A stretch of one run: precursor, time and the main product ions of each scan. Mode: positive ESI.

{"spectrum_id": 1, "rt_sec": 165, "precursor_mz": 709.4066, "mz_array": [663.387, 638.348, 566.328, 438.237, 316.191, 215.139, 205.097, 188.073, 183.152, 169.064], "intensity_array": [14.3, 15.2, 41.7, 12.7, 18.0, 100.0, 12.9, 13.8, 16.5, 14.5]}

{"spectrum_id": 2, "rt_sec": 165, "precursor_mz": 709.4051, "mz_array": [568.334, 567.328, 566.331, 538.334, 453.246, 316.193, 308.195, 230.113, 217.136, 215.140], "intensity_array": [11.1, 12.4, 39.6, 9.5, 14.5, 14.7, 10.8, 13.1, 17.7, 100.0]}

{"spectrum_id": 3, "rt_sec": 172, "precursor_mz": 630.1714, "mz_array": [487.123, 483.110, 476.115, 419.066, 331.100, 325.068, 304.087, 303.086, 301.070, 153.018], "intensity_array": [10.4, 27.7, 39.2, 10.6, 66.6, 18.3, 12.8, 100.0, 10.5, 11.2]}

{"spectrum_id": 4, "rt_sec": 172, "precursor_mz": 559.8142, "mz_array": [548.362, 472.206, 435.266, 359.121, 322.184, 287.143, 213.157, 186.167, 185.165, 86.097], "intensity_array": [17.6, 11.2, 13.2, 16.7, 19.1, 12.2, 22.7, 11.3, 100.0, 54.5]}

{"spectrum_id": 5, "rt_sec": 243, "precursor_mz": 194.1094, "mz_array": [170.919, 151.967, 147.010, 139.004, 136.935, 135.043, 107.049, 99.950, 85.948, 79.056], "intensity_array": [8.9, 6.5, 8.2, 6.2, 6.4, 100.0, 52.7, 10.8, 6.7, 6.9]}

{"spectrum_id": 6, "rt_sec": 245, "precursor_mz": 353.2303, "mz_array": [353.230, 351.183, 311.013, 269.107, 219.136, 198.055, 194.157, 181.052, 169.090, 131.086], "intensity_array": [100.0, 12.0, 10.9, 12.5, 10.7, 12.0, 11.1, 10.4, 17.0, 13.4]}

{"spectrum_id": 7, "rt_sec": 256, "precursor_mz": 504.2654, "mz_array": [504.261, 486.258, 460.274, 450.232, 442.261, 426.942, 312.213, 271.032, 263.104, 185.012], "intensity_array": [100.0, 20.9, 7.5, 9.8, 7.1, 6.1, 5.7, 6.4, 6.9, 5.5]}

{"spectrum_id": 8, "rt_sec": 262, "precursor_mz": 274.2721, "mz_array": [274.275, 214.061, 186.041, 163.088, 151.088, 127.097, 118.000, 102.973, 102.092, 93.071], "intensity_array": [100.0, 12.2, 10.6, 11.1, 12.9, 9.9, 10.8, 11.1, 9.9, 11.3]}

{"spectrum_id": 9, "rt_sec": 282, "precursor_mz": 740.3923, "mz_array": [740.387, 675.831, 501.132, 494.694, 444.835, 422.825, 416.995, 286.187, 210.994, 140.976], "intensity_array": [100.0, 29.8, 33.3, 35.5, 36.9, 34.0, 29.8, 34.8, 30.5, 32.6]}

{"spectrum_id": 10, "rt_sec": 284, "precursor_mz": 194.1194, "mz_array": [194.116, 155.975, 149.980, 149.047, 139.955, 136.048, 135.043, 118.952, 107.048, 84.937], "intensity_array": [11.2, 4.6, 5.9, 4.6, 5.9, 11.1, 100.0, 7.2, 25.4, 7.9]}

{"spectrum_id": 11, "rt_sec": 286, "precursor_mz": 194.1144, "mz_array": [167.878, 162.896, 145.971, 136.050, 135.044, 127.085, 124.040, 108.052, 107.049, 82.933], "intensity_array": [8.1, 7.1, 9.3, 13.6, 82.4, 6.4, 6.2, 12.2, 100.0, 8.0]}

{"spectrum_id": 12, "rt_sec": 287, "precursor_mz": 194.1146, "mz_array": [194.116, 192.110, 177.008, 155.980, 146.927, 136.928, 136.046, 135.044, 107.049, 84.958], "intensity_array": [30.5, 9.8, 7.1, 7.9, 6.8, 6.8, 11.3, 100.0, 42.5, 6.9]}

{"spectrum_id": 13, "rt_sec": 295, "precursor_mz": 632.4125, "mz_array": [483.270, 466.256, 465.253, 447.243, 432.278, 431.278, 374.275, 373.273, 356.266, 355.263], "intensity_array": [8.4, 9.4, 34.9, 13.7, 4.8, 28.8, 6.6, 23.3, 28.0, 100.0]}

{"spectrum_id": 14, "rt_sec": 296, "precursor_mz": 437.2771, "mz_array": [435.301, 428.203, 427.197, 409.179, 400.734, 356.272, 355.261, 227.175, 199.151, 145.103], "intensity_array": [10.6, 9.5, 22.4, 22.6, 11.1, 53.9, 100.0, 12.8, 11.8, 13.8]}

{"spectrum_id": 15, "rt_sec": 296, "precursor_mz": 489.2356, "mz_array": [472.277, 465.252, 454.262, 453.257, 447.243, 433.244, 431.274, 429.231, 355.262, 80.947], "intensity_array": [15.7, 100.0, 28.2, 69.8, 56.2, 19.6, 64.5, 21.8, 21.1, 49.6]}

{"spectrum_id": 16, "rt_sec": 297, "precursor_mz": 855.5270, "mz_array": [855.527, 815.138, 483.261, 466.259, 465.253, 453.277, 449.242, 447.242, 445.716, 431.276], "intensity_array": [100.0, 5.7, 9.4, 24.0, 60.3, 8.1, 4.9, 15.5, 5.0, 10.0]}

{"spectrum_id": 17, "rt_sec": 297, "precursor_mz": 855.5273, "mz_array": [855.534, 730.831, 483.249, 466.255, 465.253, 448.244, 447.249, 440.278, 432.272, 414.299], "intensity_array": [100.0, 10.3, 9.5, 18.9, 42.8, 11.9, 41.7, 9.5, 11.1, 20.5]}

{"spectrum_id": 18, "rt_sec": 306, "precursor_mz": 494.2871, "mz_array": [494.285, 476.276, 474.252, 341.843, 318.870, 312.868, 308.858, 266.888, 220.930, 193.078], "intensity_array": [100.0, 5.0, 5.3, 5.3, 5.5, 6.0, 6.0, 5.0, 5.1, 4.8]}

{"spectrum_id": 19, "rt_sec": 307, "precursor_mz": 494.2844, "mz_array": [494.287, 447.235, 377.826, 376.843, 346.912, 323.997, 268.133, 212.895, 186.944, 80.948], "intensity_array": [100.0, 21.4, 12.8, 11.2, 13.8, 13.6, 14.4, 12.5, 13.3, 21.4]}

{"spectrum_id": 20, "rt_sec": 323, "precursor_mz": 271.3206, "mz_array": [271.319, 213.052, 187.880, 186.222, 178.935, 167.007, 166.901, 85.100, 84.960, 83.084], "intensity_array": [100.0, 16.4, 14.1, 66.2, 21.1, 15.5, 16.4, 12.6, 13.2, 12.9]}

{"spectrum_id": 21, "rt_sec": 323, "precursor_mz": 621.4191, "mz_array": [558.018, 541.008, 540.006, 478.989, 477.992, 475.993, 455.991, 415.975, 413.981, 393.967], "intensity_array": [29.7, 13.1, 100.0, 11.2, 40.9, 28.6, 29.6, 14.8, 15.9, 16.5]}

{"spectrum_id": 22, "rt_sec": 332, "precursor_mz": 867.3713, "mz_array": [698.114, 457.162, 456.189, 456.167, 455.166, 454.173, 453.167, 437.204], "intensity_array": [2.1, 2.0, 3.7, 2.8, 13.2, 21.3, 100.0, 2.1]}

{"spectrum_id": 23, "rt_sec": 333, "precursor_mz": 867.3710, "mz_array": [455.167, 454.173, 453.168, 437.215], "intensity_array": [12.0, 17.0, 100.0, 2.4]}

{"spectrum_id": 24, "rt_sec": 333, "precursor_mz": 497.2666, "mz_array": [439.223, 438.197, 437.191, 377.272, 269.068, 185.014, 124.992, 90.977, 84.062, 83.059], "intensity_array": [6.5, 46.5, 100.0, 8.2, 6.0, 15.7, 11.4, 9.7, 7.6, 25.1]}

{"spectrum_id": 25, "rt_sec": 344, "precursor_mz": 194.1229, "mz_array": [170.972, 165.898, 151.059, 136.048, 135.044, 128.992, 121.024, 107.048, 105.070, 96.936], "intensity_array": [6.2, 6.3, 7.2, 13.0, 100.0, 6.8, 5.4, 28.0, 8.1, 5.7]}

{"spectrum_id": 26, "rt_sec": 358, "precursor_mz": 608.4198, "mz_array": [467.267, 450.260, 449.260, 432.249, 431.246, 359.282, 358.282, 357.279, 339.269, 247.168], "intensity_array": [14.8, 5.2, 25.8, 4.2, 18.3, 4.1, 23.9, 100.0, 5.3, 4.9]}

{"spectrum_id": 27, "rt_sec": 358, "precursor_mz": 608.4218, "mz_array": [467.272, 450.263, 449.257, 431.245, 403.267, 394.262, 358.285, 357.279, 275.201, 247.164], "intensity_array": [15.3, 7.4, 25.2, 12.0, 5.3, 5.1, 31.6, 100.0, 5.4, 4.9]}

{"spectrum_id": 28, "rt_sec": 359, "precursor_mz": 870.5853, "mz_array": [479.300, 478.294, 476.239, 475.238, 474.244, 473.236, 460.285, 437.264, 338.281, 337.275], "intensity_array": [14.1, 100.0, 34.8, 50.8, 20.0, 34.6, 26.0, 18.8, 17.9, 63.8]}

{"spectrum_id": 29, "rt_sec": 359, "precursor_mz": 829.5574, "mz_array": [829.548, 637.858, 635.384, 618.371, 439.265, 438.272, 438.195, 437.263, 437.195, 357.279], "intensity_array": [11.6, 3.9, 4.0, 4.4, 8.1, 26.2, 5.6, 100.0, 15.6, 8.2]}

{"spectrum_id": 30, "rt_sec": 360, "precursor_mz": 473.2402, "mz_array": [449.256, 438.268, 437.261, 431.250, 416.282, 415.282, 365.915, 256.127, 82.945, 80.948], "intensity_array": [43.0, 30.7, 65.2, 38.5, 19.8, 100.0, 10.4, 13.3, 14.3, 56.3]}

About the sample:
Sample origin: Lactobacillus gasseri
Acquired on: maXis
Preparation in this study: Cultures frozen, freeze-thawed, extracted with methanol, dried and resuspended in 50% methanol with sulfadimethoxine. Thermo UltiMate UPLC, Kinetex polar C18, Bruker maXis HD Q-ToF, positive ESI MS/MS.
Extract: methanol
Material: bacterial culture
Time: 72 h anaerobic incubation
Strain: Lactobacillus gasseri EX336960VC16
Medium: fecal culture medium with bile salts
Method: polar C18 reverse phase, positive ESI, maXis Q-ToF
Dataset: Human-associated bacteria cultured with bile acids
